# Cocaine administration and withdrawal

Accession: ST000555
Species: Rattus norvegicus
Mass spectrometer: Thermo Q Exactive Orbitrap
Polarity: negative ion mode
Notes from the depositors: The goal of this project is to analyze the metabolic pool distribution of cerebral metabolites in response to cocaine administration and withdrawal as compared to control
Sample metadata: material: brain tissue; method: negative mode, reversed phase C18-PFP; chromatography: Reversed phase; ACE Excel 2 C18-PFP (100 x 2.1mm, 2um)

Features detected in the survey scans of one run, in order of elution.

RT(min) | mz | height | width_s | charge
5.65 | 583.9 | 2.7e4 | 1 | -
5.65 | 979.4 | 2.5e4 | 2 | -
5.65 | 290.4 | 2.2e4 | 2 | 1
5.65 | 461.5 | 1.9e4 | 3 | -
5.65 | 884.4 | 1.7e4 | 3 | -
5.65 | 923.3 | 1.5e4 | 3 | -
5.65 | 307.4 | 1.3e4 | 2 | -
5.65 | 382.2 | 1.3e4 | 2 | -
5.65 | 390.8 | 9.9e3 | 3 | -
5.65 | 720.5 | 9.3e3 | 2 | -
5.65 | 945.8 | 8.3e3 | 2 | -
5.65 | 937.1 | 8.1e3 | 2 | -
5.65 | 223.0 | 8.1e3 | 2 | -
5.65 | 814.9 | 7.4e3 | 2 | -
5.65 | 547.5 | 7.4e3 | 3 | -
5.65 | 406.0 | 6.7e3 | 2 | -
5.65 | 997.0 | 6.1e3 | 4 | -
5.65 | 813.8 | 6.1e3 | 5 | -
5.65 | 787.6 | 5.7e3 | 3 | -
5.66 | 407.3 | 3.8e4 | 4 | 1
5.66 | 833.6 | 2.2e4 | 4 | -
5.66 | 462.4 | 2.2e4 | 2 | 1
5.66 | 271.3 | 1.5e4 | 2 | 1
5.66 | 993.1 | 1.5e4 | 2 | -
5.66 | 774.1 | 1.4e4 | 3 | -
5.66 | 455.4 | 1.2e4 | 2 | -
5.66 | 784.7 | 1.1e4 | 2 | -
5.66 | 611.6 | 1.0e4 | 2 | -
5.66 | 842.7 | 9.2e3 | 3 | -
5.66 | 808.7 | 8.8e3 | 3 | -
5.66 | 373.2 | 8.0e3 | 3 | -
5.66 | 827.6 | 7.4e3 | 5 | -
5.67 | 538.3 | 4.2e4 | 2 | 1
5.67 | 971.2 | 4.0e4 | 3 | 1
5.67 | 931.2 | 2.2e4 | 4 | -
5.67 | 576.0 | 2.1e4 | 3 | 1
5.67 | 729.8 | 2.0e4 | 6 | -
5.67 | 675.9 | 1.5e4 | 4 | -
5.67 | 513.1 | 1.1e4 | 2 | -
5.67 | 856.5 | 1.1e4 | 8 | -
5.67 | 571.3 | 9.7e3 | 2 | -
5.67 | 609.5 | 9.4e3 | 5 | -
5.67 | 987.9 | 8.9e3 | 4 | -
5.67 | 943.3 | 8.1e3 | 8 | -
5.67 | 466.7 | 7.4e3 | 2 | -
5.67 | 965.0 | 6.8e3 | 4 | -
5.67 | 471.4 | 6.3e3 | 4 | -
5.67 | 209.2 | 6.0e3 | 5 | -
5.67 | 786.7 | 5.9e3 | 6 | -
5.67 | 940.1 | 5.5e3 | 4 | -
5.67 | 604.1 | 4.6e4 | 2 | -
5.67 | 637.9 | 2.0e4 | 2 | -
5.67 | 659.5 | 2.0e4 | 6 | -
5.67 | 411.4 | 1.4e4 | 4 | -
5.67 | 914.4 | 1.2e4 | 8 | -
5.67 | 416.4 | 6.3e3 | 3 | -
5.67 | 741.6 | 5.5e3 | 3 | -
5.67 | 530.5 | 5.5e3 | 3 | -
5.68 | 912.2 | 2.1e4 | 3 | -
5.68 | 535.9 | 2.0e4 | 3 | -
5.68 | 945.0 | 2.0e4 | 4 | -
5.68 | 930.7 | 2.0e4 | 4 | -
5.68 | 936.4 | 1.2e4 | 4 | -
5.68 | 947.4 | 1.1e4 | 2 | -
5.68 | 694.6 | 8.0e3 | 4 | -
5.68 | 881.5 | 7.7e3 | 2 | -
5.68 | 709.8 | 6.5e3 | 2 | -
5.68 | 498.9 | 6.5e3 | 2 | -
5.69 | 115.0 | 1.5e4 | 6 | -
5.69 | 564.4 | 1.3e4 | 2 | -
5.69 | 852.4 | 1.1e4 | 2 | -
5.69 | 906.2 | 1.1e4 | 3 | -
5.69 | 828.6 | 1.0e4 | 5 | -
5.69 | 941.1 | 1.0e4 | 4 | -
5.69 | 293.2 | 9.0e3 | 5 | -
5.69 | 628.5 | 7.9e3 | 3 | -
5.69 | 967.9 | 7.7e3 | 2 | -
5.69 | 492.2 | 7.4e3 | 2 | -
5.69 | 977.3 | 6.6e3 | 3 | -
5.69 | 765.3 | 6.0e3 | 5 | -
5.69 | 796.0 | 3.5e4 | 2 | -
5.69 | 868.7 | 2.0e4 | 6 | -
5.69 | 850.3 | 1.9e4 | 2 | -
5.69 | 327.3 | 1.8e4 | 3 | -
5.69 | 910.2 | 1.5e4 | 6 | -
5.69 | 952.7 | 1.4e4 | 6 | -
5.69 | 985.9 | 1.1e4 | 3 | 1
5.69 | 870.5 | 1.0e4 | 3 | -
5.69 | 806.1 | 1.0e4 | 2 | -
5.69 | 938.3 | 9.7e3 | 4 | -
5.69 | 830.4 | 8.4e3 | 2 | -
5.69 | 489.3 | 6.4e3 | 6 | -
5.69 | 642.9 | 6.3e3 | 3 | -
5.70 | 903.3 | 3.5e4 | 6 | 1
5.70 | 894.7 | 3.2e4 | 3 | -
5.70 | 944.1 | 1.3e4 | 2 | -
5.70 | 667.4 | 1.1e4 | 5 | -
5.70 | 441.4 | 1.0e4 | 5 | -
5.70 | 882.5 | 8.9e3 | 2 | -
5.70 | 818.5 | 6.3e3 | 3 | -
